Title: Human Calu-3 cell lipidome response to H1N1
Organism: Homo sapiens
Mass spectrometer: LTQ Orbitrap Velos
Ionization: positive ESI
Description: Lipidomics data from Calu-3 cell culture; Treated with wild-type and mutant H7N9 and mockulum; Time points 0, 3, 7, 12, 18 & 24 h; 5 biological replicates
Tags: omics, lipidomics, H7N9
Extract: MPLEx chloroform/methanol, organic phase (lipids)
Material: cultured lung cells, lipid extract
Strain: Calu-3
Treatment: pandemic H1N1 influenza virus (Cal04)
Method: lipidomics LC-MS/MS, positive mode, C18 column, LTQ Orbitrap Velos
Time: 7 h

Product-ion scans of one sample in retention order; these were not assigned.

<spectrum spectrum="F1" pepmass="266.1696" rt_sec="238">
<productMz>122.0435 123.0447 126.8680 151.1397 169.9517 192.0096 207.0058 220.1719 221.1849 224.9518 230.1801 234.2510 248.1000 249.0151</productMz>
<RelativeIntensity>197 124 73 106 83 122 452 205 83 594 301 142 999 639</RelativeIntensity>
</spectrum>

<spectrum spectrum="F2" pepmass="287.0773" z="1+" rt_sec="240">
<productMz>149.0342 177.0835 184.1153 187.0185 213.0979 217.1212 223.1147 227.1163 228.0483 251.2439 255.1796 259.1803 269.1909 270.2166</productMz>
<RelativeIntensity>56 999 46 59 46 39 42 35 48 71 209 34 432 104</RelativeIntensity>
</spectrum>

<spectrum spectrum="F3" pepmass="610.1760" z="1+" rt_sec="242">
<productMz>149.0428 167.0536 184.0696 221.0814 239.0918 266.9960 281.0473 285.0061 299.0578 344.9717 355.0652 400.9802 415.0316 418.9898</productMz>
<RelativeIntensity>175 34 37 299 120 69 179 294 179 42 999 99 91 77</RelativeIntensity>
</spectrum>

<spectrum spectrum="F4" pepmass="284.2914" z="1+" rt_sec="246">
<productMz>199.1786 200.1434 210.1473 214.1385 220.2151 224.0987 239.1988 240.1194 242.1903 242.9219 252.2428 266.1573 267.1756 268.0525</productMz>
<RelativeIntensity>50 80 194 144 57 70 134 60 94 40 100 999 604 47</RelativeIntensity>
</spectrum>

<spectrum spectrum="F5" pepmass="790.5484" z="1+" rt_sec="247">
<productMz>222.0712 355.3247 442.2696 605.6238 609.1931 638.0521 687.2783 693.1241 705.9008 730.9519 756.8020 767.8276 772.9409 773.8768</productMz>
<RelativeIntensity>49 59 65 999 47 48 70 52 67 45 82 62 117 84</RelativeIntensity>
</spectrum>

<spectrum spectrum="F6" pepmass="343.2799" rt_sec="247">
<productMz>138.9908 227.9225 229.9203 231.9177 239.9159 240.2274 241.9142 254.0208 280.8085 290.8061 316.8537 319.8531 320.8498 330.8462</productMz>
<RelativeIntensity>87 171 586 272 221 369 92 87 213 132 286 172 999 374</RelativeIntensity>
</spectrum>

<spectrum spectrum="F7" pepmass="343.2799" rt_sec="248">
<productMz>119.0712 231.1198 240.2108 243.0957 254.9807 283.1497 285.2275 298.2059 299.1314 301.9426 307.2172 311.1337 325.0859 326.1636</productMz>
<RelativeIntensity>252 837 499 339 116 92 171 85 214 77 79 81 999 364</RelativeIntensity>
</spectrum>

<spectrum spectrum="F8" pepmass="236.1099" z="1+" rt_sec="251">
<productMz>138.1259 151.0497 153.8569 154.1195 159.0629 171.8681 189.8784 194.8835 199.8737 212.8940 218.1516 222.8893 227.9214</productMz>
<RelativeIntensity>999 21 47 20 427 242 299 164 128 876 41 278 104</RelativeIntensity>
</spectrum>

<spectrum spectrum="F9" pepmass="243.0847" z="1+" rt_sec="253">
<productMz>71.0744 133.0678 145.1437 151.1583 173.2231 183.0084 187.1852 198.1524 200.1624 207.0563 213.2222 216.0153 225.1364 226.2598</productMz>
<RelativeIntensity>153 366 237 301 540 186 149 211 259 338 150 245 999 881</RelativeIntensity>
</spectrum>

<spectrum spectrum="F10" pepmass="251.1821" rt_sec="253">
<productMz>98.9833 117.0895 135.1147 138.9909 153.0672 209.9120 215.1764 223.9750 227.9224 233.0339 233.1122 233.1863 237.9176 241.9837</productMz>
<RelativeIntensity>27 87 25 38 26 61 27 26 999 24 31 46 312 108</RelativeIntensity>
</spectrum>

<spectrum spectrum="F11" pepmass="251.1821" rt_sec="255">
<productMz>117.0166 135.0339 151.0972 167.1227 169.1287 175.0945 191.0092 193.0832 195.0573 205.0475 215.1182 223.1130 233.1111 234.0638</productMz>
<RelativeIntensity>700 173 57 34 31 814 29 144 31 57 97 51 999 53</RelativeIntensity>
</spectrum>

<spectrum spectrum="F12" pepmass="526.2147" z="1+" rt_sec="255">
<productMz>182.0245 199.1771 219.1716 220.0763 238.0862 248.1618 276.1382 278.1535 285.0493 294.1480 323.1010 351.1696 379.1635 451.1836</productMz>
<RelativeIntensity>123 111 170 231 485 113 182 999 116 316 126 137 818 292</RelativeIntensity>
</spectrum>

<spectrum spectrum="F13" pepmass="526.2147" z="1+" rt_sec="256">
<productMz>278.0904 285.1718 308.1096 341.1026 351.2654 379.1879 397.2359 451.2521 463.0755 490.2050 499.8535 508.2304 509.2236 517.9479</productMz>
<RelativeIntensity>67 60 160 378 100 999 100 110 54 63 49 225 182 119</RelativeIntensity>
</spectrum>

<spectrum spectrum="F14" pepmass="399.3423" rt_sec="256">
<productMz>98.9827 101.0585 101.0945 111.0426 125.0942 129.0527 143.0081 147.0633 199.0699 253.0175 270.9962 278.8158 318.8535 367.7399</productMz>
<RelativeIntensity>109 632 117 999 76 582 122 73 610 100 65 76 137 119</RelativeIntensity>
</spectrum>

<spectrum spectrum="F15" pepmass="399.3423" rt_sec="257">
<productMz>111.0312 129.0441 199.0232 255.1224 273.1573 299.2109 314.1636 317.0527 325.1945 336.8074 339.1255 371.9212 381.2803 382.2138</productMz>
<RelativeIntensity>33 131 123 999 248 959 38 28 40 32 32 31 152 68</RelativeIntensity>
</spectrum>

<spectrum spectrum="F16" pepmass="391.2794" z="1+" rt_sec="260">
<productMz>71.0751 113.0627 148.9496 166.9629 261.1503 279.0967 373.0657</productMz>
<RelativeIntensity>67 290 862 194 235 999 40</RelativeIntensity>
</spectrum>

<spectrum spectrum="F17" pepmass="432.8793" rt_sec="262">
<productMz>208.9644 210.9706 318.9274 320.9028 322.8842 415.2215 416.2484</productMz>
<RelativeIntensity>66 85 125 999 702 92 72</RelativeIntensity>
</spectrum>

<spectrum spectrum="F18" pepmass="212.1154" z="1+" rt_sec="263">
<productMz>113.1508 135.0797 139.0703 142.1409 147.0655 152.0485 153.1002 166.1878 166.9895 170.1245 177.1558 193.9634 194.8727 210.1513</productMz>
<RelativeIntensity>27 33 38 999 48 138 43 97 33 43 50 726 76 40</RelativeIntensity>
</spectrum>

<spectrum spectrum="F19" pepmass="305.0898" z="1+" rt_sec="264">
<productMz>153.0756 177.1236 192.9890 195.2079 216.0803 231.1618 243.8319 245.0570 259.2652 269.0559 270.0289 273.0086 287.0162 288.1594</productMz>
<RelativeIntensity>42 38 57 52 47 48 45 765 146 57 52 999 385 131</RelativeIntensity>
</spectrum>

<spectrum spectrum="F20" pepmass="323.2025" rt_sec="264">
<productMz>95.0598 98.9830 113.0582 131.0684 179.8931 184.8865 189.1086 225.0028 252.0250 253.0267 258.8007 276.8117 286.8061 299.8266</productMz>
<RelativeIntensity>73 193 841 964 64 67 114 76 86 71 85 999 576 301</RelativeIntensity>
</spectrum>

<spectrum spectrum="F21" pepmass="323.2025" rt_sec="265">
<productMz>113.0872 131.0041 189.0943 207.0043 210.9084 236.1439 247.0952 261.1145 263.0571 265.1196 287.1481 295.2034 305.1098 305.9697</productMz>
<RelativeIntensity>148 335 716 251 121 85 605 71 62 373 95 76 999 160</RelativeIntensity>
</spectrum>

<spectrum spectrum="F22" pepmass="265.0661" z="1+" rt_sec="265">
<productMz>95.0842 109.0998 122.0696 144.0456 149.1293 206.1361 207.1213 222.9734 223.0128 223.9749 224.9742 247.1639 247.2386 265.0659</productMz>
<RelativeIntensity>80 70 344 68 65 79 80 999 66 864 77 63 87 726</RelativeIntensity>
</spectrum>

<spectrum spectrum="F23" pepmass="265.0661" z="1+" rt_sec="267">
<productMz>121.9616 143.9321 167.0916 181.1577 193.1345 205.0613 206.1302 207.1602 219.1644 223.2007 229.1265 246.2569 247.1613 255.9460</productMz>
<RelativeIntensity>72 77 67 64 69 171 284 101 66 76 85 52 999 53</RelativeIntensity>
</spectrum>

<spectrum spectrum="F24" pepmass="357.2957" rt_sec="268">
<productMz>115.0374 227.9221 267.9642 287.0042 298.8417 316.8538 317.8555 326.8493</productMz>
<RelativeIntensity>225 50 381 31 43 999 42 265</RelativeIntensity>
</spectrum>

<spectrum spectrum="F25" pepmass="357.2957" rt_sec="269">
<productMz>113.1244 114.9868 133.0222 227.0887 244.2179 245.1279 254.2267 257.1290 299.1916 313.0937 325.1715 327.1204 339.1308 340.2321</productMz>
<RelativeIntensity>142 309 213 134 60 999 21 116 80 26 21 22 193 92</RelativeIntensity>
</spectrum>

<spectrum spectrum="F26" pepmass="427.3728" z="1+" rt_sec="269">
<productMz>101.0584 102.0900 106.9109 111.0426 129.0529 136.0601 147.0632 164.9181 269.2084 288.1902 318.8510</productMz>
<RelativeIntensity>446 23 21 999 559 62 51 28 50 20 38</RelativeIntensity>
</spectrum>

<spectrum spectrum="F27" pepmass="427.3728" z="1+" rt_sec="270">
<productMz>110.9537 128.9714 269.1322 287.1496 409.0943 410.2337</productMz>
<RelativeIntensity>38 134 999 250 38 36</RelativeIntensity>
</spectrum>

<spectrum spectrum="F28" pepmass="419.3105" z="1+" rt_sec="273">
<productMz>127.0284 148.9813 275.0777 293.0823 345.1832 359.0084 361.4233 373.9704 374.9693 384.0672 387.4236 391.7481 401.1138 402.2300</productMz>
<RelativeIntensity>535 116 999 442 32 31 37 36 61 43 33 64 224 170</RelativeIntensity>
</spectrum>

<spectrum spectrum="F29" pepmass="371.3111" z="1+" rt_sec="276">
<productMz>101.0584 111.0426 129.0528 133.0848 138.9911 147.0630 195.0328 219.0555 268.2598 285.0054 329.0785 329.7226 355.0620 361.9568</productMz>
<RelativeIntensity>424 999 977 74 86 205 94 68 179 167 51 43 92 60</RelativeIntensity>
</spectrum>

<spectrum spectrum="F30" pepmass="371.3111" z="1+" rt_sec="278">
<productMz>111.0321 129.0157 146.9606 241.1179 259.1315 268.2773 353.1183 354.1378 355.0457</productMz>
<RelativeIntensity>30 189 212 285 999 55 82 104 379</RelativeIntensity>
</spectrum>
